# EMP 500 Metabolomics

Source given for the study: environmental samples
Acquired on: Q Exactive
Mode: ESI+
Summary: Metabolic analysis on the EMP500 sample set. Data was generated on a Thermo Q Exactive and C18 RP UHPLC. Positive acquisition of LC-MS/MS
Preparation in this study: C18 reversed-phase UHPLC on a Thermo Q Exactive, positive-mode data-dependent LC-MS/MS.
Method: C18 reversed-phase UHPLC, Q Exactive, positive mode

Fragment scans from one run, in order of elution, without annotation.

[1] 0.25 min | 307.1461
80.948:100.0
186.074:47.6
132.987:6.6
187.076:4.8
143.032:4.6
82.945:4.4
143.057:3.2
160.977:2.7
